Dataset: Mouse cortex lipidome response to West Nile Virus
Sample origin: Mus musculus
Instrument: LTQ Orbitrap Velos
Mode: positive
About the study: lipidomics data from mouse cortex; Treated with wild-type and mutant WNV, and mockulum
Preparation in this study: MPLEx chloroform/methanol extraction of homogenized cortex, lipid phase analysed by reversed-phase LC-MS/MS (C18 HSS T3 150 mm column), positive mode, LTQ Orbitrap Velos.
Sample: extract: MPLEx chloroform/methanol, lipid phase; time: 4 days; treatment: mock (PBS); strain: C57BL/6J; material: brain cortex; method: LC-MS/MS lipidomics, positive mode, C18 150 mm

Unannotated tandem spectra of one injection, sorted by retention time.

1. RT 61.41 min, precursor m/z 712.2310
STRONG, >15%:
265.219, 267.048, 355.915, 422.359, 425.522, 430.184, 467.345, 551.533, 565.583, 566.657, 567.450, 568.599, 649.841, 650.703, 651.750, 655.749, 667.904, 668.728, 669.570, 677.634, 694.669, 695.769, 696.670
WEAK, <15%:
440.741, 585.600, 588.685, 619.304, 659.704

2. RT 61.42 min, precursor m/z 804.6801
STRONG, >15%:
184.186, 294.325, 335.683, 445.304, 496.374, 663.725, 668.918, 681.624, 745.525, 761.779, 769.160, 787.770
WEAK, <15%:
303.998, 372.081, 414.321, 466.001, 511.156, 550.537, 552.385, 585.602, 624.633

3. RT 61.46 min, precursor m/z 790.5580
STRONG, >15%:
264.290, 610.673, 612.590, 630.882
WEAK, <15%:
292.268, 505.285, 605.637, 628.684, 655.704, 672.812, 688.645, 700.648

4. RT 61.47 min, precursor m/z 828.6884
STRONG, >15%:
184.073
WEAK, <15%:
124.999, 185.076

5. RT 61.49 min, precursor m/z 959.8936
STRONG, >15%:
333.186, 376.354, 571.342, 628.517, 651.754, 652.656, 656.704, 699.469, 724.706, 757.731, 760.554, 769.564, 781.823, 785.938, 804.581, 824.755, 827.681, 829.884, 859.849, 881.848, 883.650, 900.189, 902.577, 917.661, 933.490, 941.750, 942.918, 944.111

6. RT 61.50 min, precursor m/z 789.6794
STRONG, >15%:
173.153, 183.939, 523.439, 533.574, 612.889, 627.771, 649.497, 691.622, 772.386

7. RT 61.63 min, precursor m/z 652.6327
STRONG, >15%:
341.334, 342.296, 368.351, 634.651
WEAK, <15%:
143.052, 145.124, 158.135, 159.144, 161.041, 167.120, 169.089, 171.167, 181.170, 183.051, 185.132, 195.173, 197.230, 199.130, 209.186, 211.128, 213.200, 225.143, 237.210, 267.279, 293.318, 367.294, 579.602, 635.572

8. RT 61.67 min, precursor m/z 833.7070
STRONG, >15%:
184.008, 184.978, 747.575
WEAK, <15%:
649.621, 816.029, 816.836

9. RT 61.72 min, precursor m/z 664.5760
STRONG, >15%:
341.422, 342.394, 343.367, 608.456, 629.596, 646.716, 647.613
WEAK, <15%:
287.222, 288.297, 362.353, 363.384, 551.565, 552.486, 607.576

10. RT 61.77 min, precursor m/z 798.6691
STRONG, >15%:
617.712, 618.663, 635.700, 636.680
WEAK, <15%:
606.669, 616.680, 619.565, 620.668, 634.786

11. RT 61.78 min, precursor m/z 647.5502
STRONG, >15%:
287.228, 288.187, 289.243, 341.257, 342.295, 343.279, 362.253, 363.169, 629.573
WEAK, <15%:
189.159, 190.218, 203.152, 204.216, 259.253, 269.219, 270.233, 271.184, 344.369, 345.220, 361.329, 591.488, 630.548

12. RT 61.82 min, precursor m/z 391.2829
STRONG, >15%:
135.095, 148.994, 173.179, 205.220, 279.086, 293.300, 345.179, 363.393
WEAK, <15%:
118.993, 135.996, 177.083, 223.223, 235.115

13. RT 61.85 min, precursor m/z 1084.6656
STRONG, >15%:
1066.879, 1067.656, 1068.306
WEAK, <15%:
434.380, 450.341, 458.225, 473.303, 475.283, 477.574, 502.318, 513.355, 605.552, 635.748, 644.416, 842.555, 943.758, 955.864, 1011.781, 1022.046, 1052.732

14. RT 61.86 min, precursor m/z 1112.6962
STRONG, >15%:
731.267, 787.330, 843.391, 899.453, 955.517
WEAK, <15%:
675.205, 1011.585

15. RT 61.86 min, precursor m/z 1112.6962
STRONG, >15%:
955.560, 1011.638, 1067.642
WEAK, <15%:
899.510, 1012.549, 1068.445

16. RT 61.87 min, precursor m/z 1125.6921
STRONG, >15%:
899.558, 955.604, 1011.709, 1067.751
WEAK, <15%:
499.374, 843.541, 956.575, 1107.811

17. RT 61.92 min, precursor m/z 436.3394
STRONG, >15%:
98.984, 149.023, 154.122, 171.149
WEAK, <15%:
95.863, 154.855, 164.185, 166.077, 210.949, 212.945, 226.850, 232.055, 260.085, 349.935, 399.148

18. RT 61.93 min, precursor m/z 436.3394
STRONG, >15%:
178.145, 191.034, 324.946, 376.100, 418.227

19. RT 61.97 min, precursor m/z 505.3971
STRONG, >15%:
148.017, 350.229, 469.099, 487.385
WEAK, <15%:
167.190, 255.171, 329.012, 471.480

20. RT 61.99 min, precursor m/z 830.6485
STRONG, >15%:
787.587
WEAK, <15%:
183.995, 414.337, 560.727, 667.768, 668.787, 689.581, 706.771, 786.650, 812.693

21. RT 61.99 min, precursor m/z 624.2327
STRONG, >15%:
149.045, 221.084, 225.042, 239.094, 281.051, 284.294, 295.102, 299.061, 369.121, 606.617
WEAK, <15%:
95.085, 109.102, 167.055, 209.010, 266.283, 302.305, 313.113, 340.356, 355.070, 588.607

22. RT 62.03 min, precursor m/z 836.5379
STRONG, >15%:
651.624

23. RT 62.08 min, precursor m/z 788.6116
STRONG, >15%:
184.051, 690.710, 732.317
WEAK, <15%:
504.182, 507.334, 520.317, 546.459, 651.639, 668.951, 676.204, 729.464, 731.381, 745.548, 781.542

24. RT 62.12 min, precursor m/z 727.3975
STRONG, >15%:
333.303, 335.361, 339.946, 341.973, 351.299, 352.349, 353.338, 710.256
WEAK, <15%:
249.274, 334.264, 340.942, 708.937

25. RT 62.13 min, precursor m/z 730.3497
STRONG, >15%:
339.289, 367.320, 392.292, 730.351
WEAK, <15%:
95.086, 121.101, 184.073, 247.242, 294.314, 364.259

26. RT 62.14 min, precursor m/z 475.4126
STRONG, >15%:
223.219, 268.225, 390.453, 415.265, 419.451, 439.531, 457.391
WEAK, <15%:
276.243, 313.121

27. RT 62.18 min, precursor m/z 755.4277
STRONG, >15%:
573.551, 614.717, 667.682, 696.565, 697.645, 737.692
WEAK, <15%:
364.379, 365.432, 390.355, 392.400, 393.318, 394.423, 395.366, 487.409, 575.620, 589.671, 612.560, 614.003, 681.531, 692.979, 695.620, 698.448, 710.682, 711.549, 712.620, 736.643, 738.561, 739.782

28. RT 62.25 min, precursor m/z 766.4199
STRONG, >15%:
184.086, 185.905, 264.334, 586.666, 620.654, 625.672, 641.657, 642.732, 668.016, 705.591, 721.747, 723.545, 747.952
WEAK, <15%:
184.972, 350.194, 405.287, 444.159, 473.336, 523.408, 585.476, 604.727, 605.535, 616.622, 619.677, 647.875, 668.746, 685.689, 707.384

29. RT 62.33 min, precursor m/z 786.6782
STRONG, >15%:
184.053, 503.248, 645.572, 727.586, 743.454, 768.780
WEAK, <15%:
504.324, 522.276, 533.195, 534.090, 540.952, 575.543, 579.471, 580.594, 603.844, 606.559, 624.528, 625.388, 646.804, 663.673, 684.787, 688.745, 698.789, 700.812, 709.638, 714.728, 724.705, 769.712

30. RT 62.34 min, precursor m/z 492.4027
STRONG, >15%:
437.477, 438.488, 464.973, 474.518
WEAK, <15%:
139.108, 346.369, 391.447, 420.959, 434.381

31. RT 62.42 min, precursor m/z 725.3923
STRONG, >15%:
333.295, 339.939, 351.347, 708.416
WEAK, <15%:
707.692

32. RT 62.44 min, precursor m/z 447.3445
STRONG, >15%:
141.105, 289.194, 307.233
WEAK, <15%:
99.128, 138.995, 287.878, 371.189, 387.219, 429.512

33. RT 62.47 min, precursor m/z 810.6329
STRONG, >15%:
630.678, 648.704
WEAK, <15%:
184.076, 264.252, 618.740, 627.683, 628.798, 629.789, 632.797, 669.671, 751.570, 792.798

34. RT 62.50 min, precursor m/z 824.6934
STRONG, >15%:
146.981, 184.073, 262.253, 263.255, 264.268, 265.270, 619.602, 641.588, 683.595, 765.571
WEAK, <15%:
95.085, 112.119, 144.881, 213.847, 237.970, 240.196, 398.916, 465.132, 663.791, 740.613

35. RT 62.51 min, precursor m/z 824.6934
STRONG, >15%:
644.021, 644.781, 765.685
WEAK, <15%:
662.628, 724.406, 726.568, 805.733, 806.696

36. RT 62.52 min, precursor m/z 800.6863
STRONG, >15%:
659.627, 782.732
WEAK, <15%:
183.975, 620.683, 638.697, 741.618, 757.627, 800.690

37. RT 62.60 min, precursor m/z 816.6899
STRONG, >15%:
184.026, 631.608, 675.573, 773.618, 798.749
WEAK, <15%:
234.119, 251.036, 320.271, 369.398, 440.354, 459.490, 502.486, 531.535, 560.625, 596.862, 614.470, 627.612, 629.800, 630.406, 654.496, 656.432, 677.605, 718.487, 733.646, 747.419, 759.039, 772.685, 776.387

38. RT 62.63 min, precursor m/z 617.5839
STRONG, >15%:
305.247, 307.268, 309.277, 333.388, 599.621
WEAK, <15%:
264.279, 265.247, 279.280, 287.301, 289.315, 293.336, 310.264, 311.272, 327.299, 351.352, 557.655, 581.633, 600.613

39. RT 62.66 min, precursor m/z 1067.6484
STRONG, >15%:
787.330, 843.392, 899.455, 955.515
WEAK, <15%:
417.286, 1011.580

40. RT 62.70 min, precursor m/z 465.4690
STRONG, >15%:
391.420, 411.447
WEAK, <15%:
373.397, 375.378, 393.434

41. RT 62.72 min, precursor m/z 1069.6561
STRONG, >15%:
788.333, 789.335, 844.394, 845.396, 901.460, 957.525
WEAK, <15%:
417.283, 731.259, 732.268, 733.273, 787.335, 843.402, 900.457, 956.565

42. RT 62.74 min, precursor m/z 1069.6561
STRONG, >15%:
957.569, 1013.667
WEAK, <15%:
956.639, 1012.644

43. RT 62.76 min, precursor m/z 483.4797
STRONG, >15%:
411.423, 465.541
WEAK, <15%:
227.171, 245.161, 275.156, 329.185, 342.322, 412.230, 441.498, 455.436

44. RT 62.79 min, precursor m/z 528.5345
STRONG, >15%:
220.098, 261.144, 264.212, 290.176, 367.275, 389.431, 402.403, 419.291, 420.436, 425.937, 450.532, 458.484, 465.260, 483.367, 487.465, 492.475, 510.429, 511.610
WEAK, <15%:
137.181, 304.253, 308.196, 321.143, 374.390, 381.238, 405.215, 424.025, 454.323, 518.139

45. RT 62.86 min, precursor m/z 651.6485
STRONG, >15%:
593.653, 632.699, 633.673
WEAK, <15%:
341.322, 367.194, 621.688, 631.801

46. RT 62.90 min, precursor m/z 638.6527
STRONG, >15%:
283.125, 300.274, 351.285, 514.442, 558.413, 565.851, 579.506, 581.350, 595.689

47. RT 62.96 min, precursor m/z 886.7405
STRONG, >15%:
252.268, 264.268, 630.614, 648.625
WEAK, <15%:
167.059, 260.275, 282.278, 305.687, 341.747, 347.767, 384.385, 426.299, 464.551, 519.125, 604.451, 618.610, 631.588, 644.027, 649.480, 709.456, 813.800, 874.066

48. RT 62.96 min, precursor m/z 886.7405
STRONG, >15%:
810.840
WEAK, <15%:
648.689, 666.839, 810.201, 828.714, 850.768, 851.748

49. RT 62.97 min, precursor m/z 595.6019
STRONG, >15%:
310.309, 311.313, 312.316
WEAK, <15%:
309.326, 327.336, 328.340

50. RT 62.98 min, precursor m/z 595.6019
STRONG, >15%:
310.311, 311.342, 327.407
WEAK, <15%:
312.383, 329.357, 576.752, 577.595

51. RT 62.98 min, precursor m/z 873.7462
STRONG, >15%:
184.073, 185.077, 186.077
WEAK, <15%:
125.000
